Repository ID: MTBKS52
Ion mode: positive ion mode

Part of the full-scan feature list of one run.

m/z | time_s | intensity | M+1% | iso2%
170.054 | 116 | 6.6e1 | - | -
348.082 | 118 | 1.7e2 | 22 | -
132.106 | 118 | 2.5e2 | 11 | -
269.118 | 119 | 2.6e2 | - | -
136.068 | 119 | 2.3e2 | - | -
132.105 | 123 | 4.0e2 | 12 | -
152.063 | 123 | 7.8e1 | - | -
284.108 | 123 | 4.8e1 | - | -
229.163 | 130 | 9.5e1 | - | -
141.967 | 132 | 8.1e1 | - | -
113.969 | 137 | 5.8e1 | - | -
158.968 | 148 | 4.6e1 | 13 | -
350.005 | 151 | 8.0e1 | - | -
120.085 | 153 | 3.2e2 | - | -
166.088 | 153 | 5.6e2 | - | -
167.097 | 153 | 8.4e1 | - | -
121.089 | 154 | 6.3e1 | - | -
141.965 | 162 | 9.9e1 | - | -
158.967 | 162 | 4.8e1 | - | -
220.126 | 163 | 2.6e2 | - | -
404.156 | 163 | 4.9e1 | - | -
219.143 | 164 | 1.0e2 | - | -
158.967 | 169 | 5.1e1 | - | -
219.061 | 172 | 9.0e1 | - | -
474.187 | 176 | 2.6e2 | - | -
158.969 | 178 | 4.8e1 | - | -
298.105 | 183 | 5.1e1 | - | -
449.213 | 189 | 8.1e1 | - | -
158.971 | 190 | 4.7e1 | - | -
205.104 | 192 | 1.3e2 | - | -
189.081 | 192 | 5.8e1 | - | -
158.966 | 193 | 5.1e1 | - | -
561.254 | 196 | 8.8e1 | - | -
113.969 | 198 | 6.5e1 | - | -
231.179 | 201 | 1.0e2 | - | -
158.967 | 209 | 6.6e1 | - | -
158.968 | 211 | 5.6e1 | - | -
438.202 | 214 | 8.5e1 | - | -
581.157 | 216 | 3.8e3 | 31 | 7
1161.312 | 216 | 9.6e1 | 42 | -
580.149 | 216 | 8.0e1 | - | -
613.153 | 217 | 7.3e1 | 40 | -
438.200 | 218 | 7.9e1 | - | -
177.063 | 219 | 5.5e1 | - | -
449.122 | 220 | 5.7e1 | - | -
467.128 | 220 | 5.0e1 | - | -
113.970 | 220 | 6.3e1 | - | -
408.188 | 226 | 1.2e2 | 19 | -
595.176 | 227 | 1.5e2 | - | -
582.165 | 228 | 1.1e3 | - | -
613.153 | 228 | 8.9e1 | - | -
563.152 | 228 | 6.3e1 | - | -
727.225 | 230 | 5.9e1 | - | -
408.193 | 231 | 1.1e2 | - | -
581.156 | 231 | 3.6e3 | - | -
583.169 | 231 | 2.9e2 | - | -
634.077 | 231 | 6.2e1 | - | -
608.120 | 231 | 5.4e1 | - | -
580.156 | 232 | 9.8e1 | - | -
563.147 | 232 | 8.8e1 | 38 | -
565.159 | 233 | 3.9e3 | 33 | -
547.155 | 233 | 1.1e2 | - | -
723.102 | 234 | 4.6e1 | - | -
612.175 | 235 | 2.1e3 | 28 | 6
449.119 | 235 | 1.7e2 | 25 | -
610.163 | 235 | 1.6e2 | - | -
665.095 | 235 | 1.3e2 | - | -
1221.328 | 235 | 9.2e1 | - | -
1275.241 | 235 | 6.4e1 | - | -
666.084 | 235 | 4.6e1 | - | -
643.163 | 236 | 1.4e2 | 29 | -
664.085 | 236 | 1.4e2 | - | -
609.152 | 236 | 8.1e1 | - | -
595.177 | 240 | 2.4e2 | - | -
581.167 | 240 | 7.5e1 | - | -
652.822 | 242 | 4.6e1 | - | -
565.162 | 244 | 2.9e3 | 30 | 8
618.078 | 244 | 4.9e1 | - | -
547.158 | 244 | 4.8e1 | - | -
727.219 | 245 | 7.2e1 | - | -
339.079 | 245 | 3.6e2 | - | -
611.171 | 246 | 1.1e2 | - | -
449.114 | 247 | 1.6e3 | 24 | 6
448.110 | 247 | 8.6e1 | - | -
158.968 | 248 | 5.4e1 | - | -
618.084 | 249 | 6.9e1 | - | -
566.168 | 250 | 1.5e3 | 25 | 6
547.155 | 250 | 1.6e2 | 25 | -
618.076 | 250 | 7.9e1 | - | -
619.085 | 250 | 5.9e1 | - | -
664.086 | 250 | 5.4e1 | - | -
587.147 | 250 | 5.2e1 | - | -
592.122 | 250 | 4.6e1 | - | -
236.191 | 255 | 2.5e2 | 11 | -
596.180 | 257 | 2.6e3 | 26 | -
433.123 | 257 | 2.8e2 | 29 | -
649.094 | 257 | 1.6e2 | 33 | 24
617.164 | 257 | 5.7e1 | - | -
1242.262 | 257 | 1.2e2 | 98 | 40
648.092 | 258 | 1.8e2 | - | -
